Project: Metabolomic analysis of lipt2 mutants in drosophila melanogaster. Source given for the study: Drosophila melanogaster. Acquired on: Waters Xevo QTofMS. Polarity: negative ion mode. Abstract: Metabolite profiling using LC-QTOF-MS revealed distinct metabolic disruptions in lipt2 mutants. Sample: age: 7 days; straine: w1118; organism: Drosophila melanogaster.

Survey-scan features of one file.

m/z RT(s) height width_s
118.932 484 2.1e1 9
116.976 484 1.7e1 7
102.959 484 1.2e1 6
143.979 484 9.1e0 4
118.972 484 8.7e0 9
101.019 484 6.1e0 3
280.128 485 2.4e1 11
117.019 485 8.2e0 7
125.043 485 7.8e0 6
350.048 486 9.1e0 4
257.821 486 7.1e0 4
155.862 486 3.0e0 6
111.007 487 2.3e1 7
202.986 487 1.8e1 11
89.029 487 1.0e1 6
244.161 487 3.0e0 7
144.976 488 1.4e1 8
219.046 488 7.3e0 6
132.945 488 2.9e1 8
315.096 488 2.4e1 4
116.972 488 1.6e1 6
157.994 489 2.6e1 9
96.957 489 2.3e1 6
111.010 489 2.2e1 7
173.056 489 9.3e0 7
148.046 489 4.1e0 4
116.935 489 4.1e0 9
78.921 489 2.0e0 6
128.957 490 2.6e1 7
159.061 490 1.1e1 6
83.056 490 2.0e0 4
118.928 491 1.9e1 6
68.054 491 2.0e0 4
244.073 491 2.2e1 6
434.955 491 6.1e0 6
96.962 492 1.4e1 6
120.929 492 9.1e0 14
209.092 492 3.0e0 4
199.805 493 3.1e1 9
87.005 493 1.1e1 5
245.079 493 7.6e0 4
112.041 493 7.1e0 15
104.951 493 5.5e0 3
156.104 493 5.1e0 6
87.043 493 1.9e1 13
73.031 493 3.0e0 4
120.047 493 3.0e0 5
86.036 493 2.0e0 8
108.900 495 2.5e1 8
604.022 495 1.3e1 5
91.004 495 3.0e0 6
133.016 495 1.0e1 5
142.017 496 1.7e1 11
171.069 496 4.9e0 7
74.941 497 9.1e0 13
92.926 497 8.1e0 12
173.011 497 5.1e0 6
116.929 497 3.0e0 8
130.940 498 2.4e1 6
89.026 498 1.7e1 9
254.963 498 6.1e0 5
82.975 498 2.0e0 6
184.065 498 1.3e1 9
160.935 498 5.1e0 4
153.867 498 2.0e0 8
204.038 499 7.1e0 3
186.075 499 4.1e0 5
87.009 500 2.0e1 7
188.093 500 8.0e0 4
134.893 500 7.1e0 12
608.092 500 1.0e1 6
346.060 500 7.1e0 5
85.029 501 2.7e1 9
125.056 501 8.1e0 4
202.982 502 1.6e1 13
628.061 502 1.5e1 7
117.017 502 7.0e0 9
147.062 502 5.5e0 7
604.071 502 1.6e1 5
87.012 502 1.1e1 3
646.025 502 8.1e0 8
105.017 502 5.1e0 6
116.975 503 1.7e1 10
87.048 503 1.1e1 6
89.022 503 9.7e0 4
303.962 503 4.1e0 3
60.021 504 8.3e0 21
170.054 505 1.8e1 10
224.980 505 7.1e0 2
125.059 506 1.5e1 3
109.037 506 4.1e0 5
172.828 506 4.1e0 6
134.946 508 1.5e1 5
92.927 508 1.4e1 3
184.056 508 1.0e1 5
128.002 508 6.5e0 7
121.030 508 5.1e0 6
192.960 508 5.1e0 7
100.049 508 3.0e0 4
219.048 509 8.4e0 10
188.095 509 4.1e0 6
83.052 509 2.0e0 6
200.097 509 1.9e1 8
116.927 509 8.1e0 4
112.987 510 2.7e1 55
119.035 510 2.5e1 37
402.995 510 2.0e1 4
285.981 510 6.1e0 6
86.060 510 2.0e0 5
204.037 511 1.7e1 4
120.930 511 9.4e0 10
187.061 511 6.1e0 5
260.762 511 3.0e0 7
320.998 511 3.0e0 4
102.955 512 1.6e1 11
184.061 512 1.2e1 18
181.071 512 2.8e1 39
71.015 512 3.0e0 6
100.934 513 2.4e1 24
202.985 513 2.1e1 7
254.967 513 9.0e0 5
91.007 513 3.0e0 5
116.972 514 2.4e1 10
118.971 514 8.7e0 14
238.994 514 6.2e0 6
133.010 514 6.1e0 5
80.980 514 2.0e0 6
89.026 514 1.6e1 23
420.924 514 4.1e0 4
280.133 515 1.3e1 10
160.941 515 7.1e0 4
126.058 515 5.6e0 8
170.049 516 9.8e0 6
116.926 516 6.1e0 7
110.900 516 2.2e1 39
145.047 516 1.1e1 6
96.962 516 1.1e1 8
94.927 517 9.1e0 7
336.921 517 3.0e0 6
144.978 518 8.2e0 6
193.825 518 2.0e0 4
120.928 519 9.1e0 11
212.092 519 6.1e0 4
224.970 519 4.1e0 6
82.071 519 2.0e0 6
248.019 520 2.4e1 4
743.068 520 1.8e1 3
170.055 520 9.0e0 4
124.045 520 3.0e0 6
202.991 521 1.5e1 7
202.095 521 1.2e1 6
130.945 521 2.9e1 16
254.967 521 6.1e0 6
105.022 521 4.1e0 3
764.036 521 2.0e0 4
108.903 522 2.9e1 32
248.023 522 2.0e1 8
134.943 522 1.5e1 8
204.031 523 2.4e1 8
116.969 524 1.8e1 10
129.020 526 2.7e1 9
238.993 526 1.4e1 7
158.564 526 3.0e0 8
100.933 527 2.4e1 10
156.100 527 4.1e0 5
186.066 527 3.0e0 6
74.940 528 8.1e0 5
125.063 528 1.2e1 7
113.020 528 4.3e0 4
109.042 528 4.1e0 7
127.045 529 7.1e0 9
144.977 530 1.3e1 18
134.893 530 1.1e1 4
115.040 531 2.9e1 15
157.993 531 1.9e1 4
239.999 531 2.0e0 8
213.047 532 9.9e0 6
219.038 532 8.9e0 15
187.054 532 4.1e0 4
60.018 533 6.1e0 11
129.057 533 5.1e0 3
202.985 533 1.8e1 6
108.904 535 2.3e1 11
202.991 535 1.2e1 6
87.008 535 1.0e1 5
83.027 535 4.1e0 8
314.881 535 4.1e0 8
102.957 536 1.4e1 17
74.941 536 9.7e0 8
118.932 537 2.4e1 9
90.998 537 2.0e0 4
129.019 537 1.3e1 12
133.010 537 5.1e0 5
254.966 538 9.1e0 5
117.021 538 8.2e0 4
96.964 540 1.0e1 17
104.957 540 5.0e0 8
119.034 540 2.2e1 16
192.963 540 7.1e0 4
512.163 540 2.0e0 5
217.051 541 1.5e1 12
144.543 541 2.0e0 8
99.049 542 6.3e0 3
201.024 542 4.8e0 6
128.006 542 4.1e0 6
61.018 542 2.0e0 5
129.017 542 1.2e1 5
177.848 542 2.0e0 6
200.097 543 1.5e1 8
92.929 543 1.0e1 15
91.005 543 4.1e0 5
181.070 544 2.6e1 14
336.972 544 6.1e0 4
161.078 546 1.2e1 5
184.057 546 1.1e1 2
112.036 546 4.1e0 4
238.989 547 1.1e1 8
199.810 547 9.8e0 4
112.895 547 6.1e0 6
116.972 547 2.3e1 10
202.989 547 1.8e1 8
195.806 547 1.0e1 6
108.902 548 2.4e1 20
85.032 548 4.1e0 6
219.041 549 8.4e0 6
130.944 549 2.5e1 18
117.022 549 1.0e1 11
300.953 549 4.1e0 5
182.992 550 1.0e1 8
143.981 550 8.1e0 9
100.041 550 3.0e0 11
89.024 551 1.6e1 30
173.085 551 6.1e0 8
197.806 551 6.1e0 6
134.891 551 5.1e0 8
151.038 552 1.0e1 3
142.019 554 1.8e1 27
74.943 554 7.1e0 8
160.931 554 1.1e1 6
92.931 555 1.0e1 13
87.046 555 8.1e0 18
134.945 556 1.4e1 16
192.963 556 4.1e0 8
143.068 557 2.4e1 13
60.019 557 9.1e0 13
336.967 557 7.6e0 8
157.996 558 2.6e1 8
144.976 558 1.5e1 10
116.974 559 2.1e1 13
89.028 559 9.1e0 9
130.949 560 2.2e1 6
161.083 560 1.9e1 20
94.929 560 8.1e0 8
202.984 561 1.3e1 5
299.009 561 3.0e0 7
223.023 562 8.1e0 5
189.078 562 6.1e0 7
131.943 562 5.1e0 4
156.068 562 5.1e0 5
101.027 563 5.0e0 17
201.022 563 3.0e0 5
280.135 564 8.1e0 6
205.079 564 3.0e0 5
200.097 565 2.6e1 7
561.956 565 2.1e1 7
537.911 565 1.5e1 6
219.044 565 1.1e1 13
74.943 565 1.0e1 14
116.924 565 4.5e0 9
120.930 565 1.1e1 9
199.803 565 7.1e0 7
595.866 565 6.1e0 9
157.993 566 2.5e1 13
197.814 566 1.7e1 6
96.968 566 9.1e0 9
136.891 566 7.1e0 8
99.043 566 5.1e0 5
91.010 566 4.1e0 6
189.073 567 6.1e0 7
120.926 568 8.1e0 4
129.021 568 8.1e0 5
117.017 568 7.1e0 11
156.078 569 1.1e1 6
203.094 569 3.0e0 6
151.041 570 1.1e1 13
171.067 570 5.1e0 6
60.021 570 6.1e0 6
144.974 571 1.6e1 24
195.805 571 1.0e1 4
352.953 571 7.1e0 8
159.072 571 5.1e0 4
182.988 572 5.5e0 6
94.928 572 9.1e0 7
173.085 572 5.4e0 7
131.070 572 3.0e0 6
118.972 573 8.7e0 3
352.942 574 7.1e0 4
130.946 575 2.7e1 34
119.035 575 2.2e1 26
169.053 575 1.3e1 7
115.002 575 3.0e0 5
112.985 576 2.3e1 16
115.040 576 7.1e0 6
110.902 577 1.8e1 10
109.042 577 3.0e0 3
116.974 577 2.3e1 13
102.958 577 1.0e1 10
202.096 578 1.2e1 13
188.966 578 2.0e0 6
108.904 579 2.6e1 31
130.948 579 2.1e1 8
184.059 579 6.1e0 7
103.043 579 3.3e0 10
201.022 580 7.1e0 4
87.043 582 1.3e1 11
127.045 582 7.9e0 4
175.061 582 1.8e1 7
352.934 583 8.3e0 3
143.433 583 2.0e0 6
426.016 584 2.0e1 9
74.938 584 5.1e0 8
121.029 584 3.8e0 7
118.932 584 2.7e1 37
197.810 584 1.1e1 10
125.047 584 6.8e0 6
142.019 585 1.9e1 28
118.971 585 9.3e0 6
266.112 586 3.0e0 6
116.972 587 2.2e1 11
426.016 587 2.0e1 9
200.092 587 1.6e1 10
195.813 587 7.1e0 8
94.926 587 6.7e0 6
73.033 587 3.0e0 5
112.902 588 6.1e0 3
255.820 588 2.0e0 6
181.071 589 3.0e1 6
89.024 589 1.3e1 6
120.930 589 1.0e1 10
74.943 589 9.1e0 5
199.807 589 5.8e0 7
232.989 589 3.0e0 7
202.096 591 1.1e1 6
115.034 591 6.0e0 6
100.048 591 3.0e0 2
144.042 592 1.2e1 9
60.019 592 8.1e0 7
200.950 593 6.1e0 4
463.964 593 4.1e0 8
144.037 593 1.3e1 5
120.925 595 8.1e0 5
102.960 596 1.3e1 6
219.048 596 7.1e0 6
89.021 596 1.2e1 6
116.928 596 1.0e1 6
242.955 596 5.1e0 4
104.956 597 5.1e0 6
85.033 597 3.0e0 4
160.994 597 2.0e0 7
80.921 597 2.0e0 4
132.946 598 3.0e1 19
87.046 598 1.1e1 13
132.996 598 9.1e0 14
115.073 598 1.1e1 11
104.953 598 8.1e0 13
71.055 598 4.1e0 4
192.960 599 5.1e0 4
124.046 599 3.0e0 5
157.995 600 2.7e1 20
131.041 600 3.3e0 8
200.100 601 1.9e1 9
89.026 602 1.8e1 4
254.966 602 8.0e0 4
112.903 603 7.1e0 4
195.810 603 7.1e0 6
201.023 603 4.1e0 4
184.839 603 3.0e0 5
202.092 603 1.3e1 12
92.931 603 1.0e1 10
142.016 604 1.4e1 6
426.020 604 1.0e1 8
68.999 604 3.0e0 4
101.020 604 3.0e0 8
217.050 605 1.8e1 8
463.949 605 4.1e0 6
169.049 606 1.3e1 6
87.047 607 1.0e1 8
94.924 607 7.9e0 5
117.017 607 5.1e0 4
352.948 607 1.0e1 4
142.410 607 2.0e0 6
341.101 607 2.0e0 4
100.934 608 1.9e1 30
130.945 609 3.0e1 34
112.891 609 7.1e0 3
132.947 610 3.1e1 8
187.058 610 2.0e1 4
224.971 610 6.1e0 13
199.803 610 4.1e0 7
108.901 610 2.2e1 11
